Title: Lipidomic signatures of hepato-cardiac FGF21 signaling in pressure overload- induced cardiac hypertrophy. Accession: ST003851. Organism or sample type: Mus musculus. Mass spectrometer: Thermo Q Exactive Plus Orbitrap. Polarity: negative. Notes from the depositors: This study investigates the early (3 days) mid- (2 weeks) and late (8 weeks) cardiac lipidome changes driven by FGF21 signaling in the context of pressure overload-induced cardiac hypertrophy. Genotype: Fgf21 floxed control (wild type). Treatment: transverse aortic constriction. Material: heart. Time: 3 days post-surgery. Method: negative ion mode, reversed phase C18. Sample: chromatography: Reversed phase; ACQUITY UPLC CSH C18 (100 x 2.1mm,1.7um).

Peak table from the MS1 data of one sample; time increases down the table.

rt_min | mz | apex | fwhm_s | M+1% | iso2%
9.05 | 585.0189 | 6.4e4 | 20 | - | -
9.06 | 173.9250 | 2.3e5 | 21 | - | -
9.06 | 872.5650 | 1.9e5 | 19 | - | -
9.06 | 834.5672 | 1.2e5 | 13 | 51 | -
9.06 | 180.9724 | 1.1e5 | 19 | - | -
9.06 | 234.9996 | 9.4e4 | 17 | - | -
9.06 | 339.0087 | 9.3e4 | 29 | - | -
9.06 | 826.5622 | 8.7e4 | 16 | - | -
9.06 | 240.9904 | 7.9e4 | 37 | - | -
9.06 | 171.0063 | 7.6e4 | 14 | - | -
9.06 | 527.0350 | 6.9e4 | 25 | - | -
9.06 | 653.0449 | 6.5e4 | 29 | - | -
9.07 | 819.5747 | 2.3e5 | 10 | 25 | 54
9.07 | 827.6287 | 1.6e5 | 13 | - | -
9.07 | 415.0217 | 1.1e5 | 41 | - | -
9.07 | 190.8874 | 9.6e4 | 29 | - | -
9.07 | 198.9409 | 8.9e4 | 13 | - | -
9.07 | 816.5556 | 8.7e4 | 7 | - | -
9.07 | 920.5595 | 8.2e4 | 15 | - | -
9.07 | 451.0028 | 7.6e4 | 38 | - | -
9.07 | 401.0426 | 6.5e4 | 40 | - | -
9.09 | 952.5078 | 2.3e5 | 19 | - | -
9.09 | 156.8936 | 1.4e5 | 18 | - | -
9.09 | 159.8926 | 1.4e5 | 24 | - | -
9.09 | 839.5642 | 1.2e5 | 26 | - | -
9.09 | 479.0339 | 9.4e4 | 32 | - | -
9.09 | 190.9929 | 7.8e4 | 37 | - | -
9.09 | 385.0313 | 7.4e4 | 32 | - | -
9.09 | 295.0014 | 7.4e4 | 34 | - | -
9.09 | 463.0397 | 6.7e4 | 13 | - | -
9.09 | 525.0559 | 6.7e4 | 31 | - | -
9.09 | 253.0104 | 6.6e4 | 27 | - | -
9.09 | 873.5680 | 1.0e5 | 18 | - | -
9.09 | 808.5508 | 1.0e5 | 17 | - | -
9.09 | 158.8918 | 8.8e4 | 22 | - | -
9.09 | 429.0370 | 8.0e4 | 40 | - | -
9.09 | 204.9886 | 7.6e4 | 43 | - | -
9.10 | 337.0299 | 1.4e5 | 42 | - | -
9.10 | 202.9388 | 1.2e5 | 19 | - | -
9.10 | 395.0154 | 7.4e4 | 33 | - | -
9.10 | 230.9876 | 7.1e4 | 9 | - | -
9.10 | 822.5698 | 6.9e4 | 14 | - | -
9.10 | 205.0086 | 6.7e4 | 40 | - | -
9.10 | 489.0383 | 6.5e4 | 33 | - | -
9.10 | 269.0056 | 6.5e4 | 34 | - | -
9.11 | 909.4594 | 1.8e5 | 8 | 57 | -
9.11 | 650.4985 | 1.7e5 | 8 | 46 | -
9.11 | 161.8928 | 1.2e5 | 25 | - | -
9.11 | 192.9884 | 1.1e5 | 14 | - | -
9.11 | 262.9951 | 1.0e5 | 41 | - | -
9.11 | 469.0297 | 1.0e5 | 19 | - | -
9.11 | 908.4606 | 8.1e4 | 7 | - | -
9.11 | 305.0034 | 8.0e4 | 6 | - | -
9.11 | 828.6324 | 7.9e4 | 15 | - | -
9.11 | 220.9837 | 7.4e4 | 36 | - | -
9.11 | 1087.7392 | 7.2e4 | 7 | - | -
9.11 | 313.0122 | 7.1e4 | 38 | - | -
9.13 | 696.4885 | 1.8e5 | 8 | 61 | -
9.13 | 159.9775 | 1.7e5 | 29 | - | -
9.13 | 333.0185 | 1.0e5 | 30 | - | -
9.13 | 212.9973 | 9.3e4 | 8 | - | -
9.13 | 245.0041 | 9.0e4 | 9 | - | -
9.13 | 465.0181 | 8.9e4 | 70 | - | -
9.13 | 233.1543 | 8.6e4 | 24 | - | -
9.13 | 572.4823 | 8.3e4 | 9 | - | -
9.13 | 281.0057 | 8.1e4 | 42 | - | -
9.13 | 286.9962 | 7.2e4 | 13 | - | -
9.13 | 266.9900 | 7.1e4 | 13 | - | -
9.13 | 623.0343 | 6.6e4 | 14 | - | -
9.13 | 467.0341 | 6.5e4 | 15 | - | -
9.14 | 222.9994 | 1.1e5 | 40 | - | -
9.14 | 353.0247 | 9.7e4 | 27 | - | -
9.14 | 445.0121 | 8.1e4 | 22 | - | -
9.14 | 481.0302 | 6.9e4 | 32 | - | -
9.15 | 599.5013 | 1.4e5 | 8 | - | -
9.15 | 152.9957 | 1.2e5 | 29 | - | -
9.15 | 230.9881 | 7.5e4 | 6 | - | -
9.15 | 515.0518 | 7.4e4 | 65 | - | -
9.15 | 665.0442 | 6.9e4 | 13 | - | -
9.15 | 533.0059 | 6.6e4 | 12 | - | -
9.15 | 661.0315 | 6.6e4 | 40 | - | -
9.16 | 211.0014 | 6.4e4 | 10 | - | -
9.18 | 447.0278 | 1.1e5 | 34 | - | -
9.18 | 401.0060 | 9.9e4 | 45 | - | -
9.18 | 864.6139 | 9.6e4 | 9 | 59 | -
9.18 | 517.0311 | 6.9e4 | 4 | - | -
9.19 | 336.9935 | 8.4e4 | 31 | - | -
9.19 | 359.0148 | 6.4e4 | 6 | - | -
9.19 | 199.0015 | 6.3e4 | 17 | - | -
9.20 | 860.4554 | 3.0e5 | 10 | 58 | 26
9.20 | 289.0118 | 8.2e4 | 38 | - | -
9.20 | 597.0189 | 8.1e4 | 10 | - | -
9.20 | 503.0159 | 7.2e4 | 11 | - | -
9.20 | 238.9946 | 7.1e4 | 36 | - | -
9.20 | 212.9101 | 6.8e4 | 7 | - | -
9.20 | 679.0592 | 6.6e4 | 7 | - | -
9.21 | 862.5609 | 1.3e5 | 14 | - | -
9.21 | 581.0437 | 8.2e4 | 26 | - | -
9.21 | 557.0254 | 8.1e4 | 16 | - | -
9.21 | 477.0380 | 7.4e4 | 10 | - | -
9.21 | 315.0080 | 7.2e4 | 18 | - | -
9.21 | 399.0271 | 6.6e4 | 9 | - | -
9.21 | 573.0376 | 6.5e4 | 13 | - | -
9.21 | 603.0476 | 6.5e4 | 38 | - | -
9.22 | 838.5964 | 1.7e5 | 14 | 52 | -
9.22 | 231.9312 | 1.4e5 | 6 | - | -
9.22 | 941.4718 | 1.2e5 | 12 | - | -
9.22 | 212.9970 | 1.0e5 | 4 | - | -
9.22 | 317.0069 | 1.0e5 | 17 | - | -
9.22 | 265.0107 | 9.9e4 | 44 | - | -
9.22 | 487.0207 | 9.4e4 | 84 | - | -
9.22 | 411.0101 | 8.9e4 | 22 | - | -
9.22 | 363.0295 | 7.3e4 | 7 | - | -
9.22 | 531.0266 | 6.4e4 | 2 | - | -
9.23 | 413.0258 | 1.1e5 | 17 | - | -
9.23 | 218.9879 | 1.1e5 | 15 | - | -
9.23 | 1004.5247 | 1.0e5 | 5 | - | -
9.23 | 245.0039 | 9.4e4 | 6 | - | -
9.23 | 473.2830 | 8.8e4 | 17 | - | -
9.23 | 299.0162 | 8.5e4 | 21 | - | -
9.23 | 431.0327 | 7.0e4 | 14 | - | -
9.24 | 555.0292 | 9.4e4 | 7 | - | -
9.24 | 968.5691 | 8.8e4 | 7 | - | -
9.24 | 367.0040 | 8.5e4 | 24 | - | -
9.24 | 457.0318 | 8.0e4 | 8 | - | -
9.24 | 627.0291 | 7.5e4 | 42 | - | -
9.24 | 493.0132 | 7.2e4 | 8 | - | -
9.24 | 195.0065 | 7.0e4 | 12 | - | -
9.24 | 559.0409 | 6.9e4 | 18 | - | -
9.24 | 353.0052 | 6.4e4 | 7 | - | -
9.25 | 824.4541 | 1.4e5 | 9 | - | -
9.25 | 348.9935 | 7.4e4 | 9 | - | -
9.25 | 475.0223 | 7.1e4 | 7 | - | -
9.25 | 599.0351 | 6.9e4 | 5 | - | -
9.25 | 649.0330 | 6.7e4 | 7 | - | -
9.25 | 651.0286 | 6.4e4 | 7 | - | -
9.26 | 381.0199 | 9.8e4 | 15 | - | -
9.26 | 527.0347 | 8.2e4 | 13 | - | -
9.26 | 441.0201 | 7.2e4 | 5 | - | -
9.26 | 395.0351 | 6.4e4 | 19 | - | -
9.27 | 535.0221 | 8.2e4 | 43 | - | -
9.27 | 705.0566 | 8.2e4 | 5 | - | -
9.27 | 844.5647 | 7.7e4 | 6 | - | -
9.27 | 368.9997 | 7.5e4 | 5 | - | -
9.27 | 667.0599 | 6.9e4 | 9 | - | -
9.27 | 295.0012 | 6.6e4 | 6 | - | -
9.28 | 794.5711 | 3.0e5 | 9 | 66 | -
9.28 | 349.0133 | 1.3e5 | 14 | - | -
9.28 | 786.5469 | 1.3e5 | 7 | - | -
9.28 | 334.9980 | 1.1e5 | 10 | - | -
9.28 | 212.9973 | 9.6e4 | 9 | - | -
9.28 | 825.4588 | 9.5e4 | 3 | - | -
9.28 | 583.0405 | 9.3e4 | 4 | - | -
9.28 | 331.0229 | 8.6e4 | 8 | - | -
9.28 | 171.0188 | 8.0e4 | 15 | - | -
9.28 | 561.0190 | 6.9e4 | 9 | - | -
9.28 | 539.0349 | 6.8e4 | 20 | - | -
9.29 | 767.5441 | 1.7e5 | 14 | 34 | -
9.29 | 260.9991 | 8.7e4 | 6 | - | -
9.29 | 523.0227 | 8.6e4 | 8 | - | -
9.29 | 395.0154 | 6.5e4 | 5 | - | -
9.30 | 1003.5218 | 1.4e5 | 9 | - | -
9.30 | 561.0372 | 1.1e5 | 72 | - | -
9.30 | 445.0320 | 7.8e4 | 9 | - | -
9.30 | 361.0133 | 6.7e4 | 8 | - | -
9.31 | 399.0104 | 1.2e5 | 12 | - | -
9.31 | 267.0098 | 1.1e5 | 26 | - | -
9.31 | 675.0471 | 8.6e4 | 34 | - | -
9.31 | 461.0069 | 8.3e4 | 6 | - | -
9.31 | 623.0542 | 7.8e4 | 18 | - | -
9.31 | 541.0508 | 7.8e4 | 14 | - | -
9.31 | 327.0088 | 6.6e4 | 15 | - | -
9.31 | 439.0031 | 6.4e4 | 16 | - | -
9.32 | 187.9408 | 9.4e4 | 9 | - | -
9.32 | 249.0190 | 8.3e4 | 14 | - | -
9.32 | 930.4317 | 8.0e4 | 7 | - | -
9.32 | 385.0313 | 7.1e4 | 8 | - | -
9.32 | 258.9007 | 7.0e4 | 4 | - | -
9.33 | 913.5827 | 2.2e5 | 8 | - | -
9.33 | 577.0317 | 1.3e5 | 6 | - | -
9.33 | 789.8154 | 1.2e5 | 6 | - | -
9.33 | 859.5318 | 8.0e4 | 6 | - | -
9.35 | 770.5719 | 1.5e5 | 10 | - | -
9.35 | 481.0131 | 1.1e5 | 14 | - | -
9.35 | 796.5605 | 8.2e4 | 3 | - | -
9.35 | 230.9882 | 8.2e4 | 9 | - | -
9.36 | 431.0162 | 1.1e5 | 16 | - | -
9.39 | 933.4310 | 9.3e4 | 10 | - | -
9.40 | 858.5274 | 1.6e5 | 12 | - | -
9.40 | 935.4318 | 1.1e5 | 13 | - | -
9.43 | 791.2685 | 2.7e5 | 10 | 53 | -
9.43 | 192.9278 | 8.4e4 | 6 | - | -
9.44 | 197.7628 | 1.4e5 | 10 | - | -
9.44 | 846.5508 | 1.3e5 | 8 | - | -
9.45 | 789.8088 | 2.6e5 | 9 | 66 | -
9.45 | 419.2574 | 1.6e5 | 12 | - | -
9.45 | 934.4293 | 1.4e5 | 6 | - | -
9.45 | 527.0348 | 9.5e4 | 16 | - | -
9.46 | 889.4753 | 2.9e5 | 13 | - | -
9.46 | 936.4319 | 2.0e5 | 14 | - | -
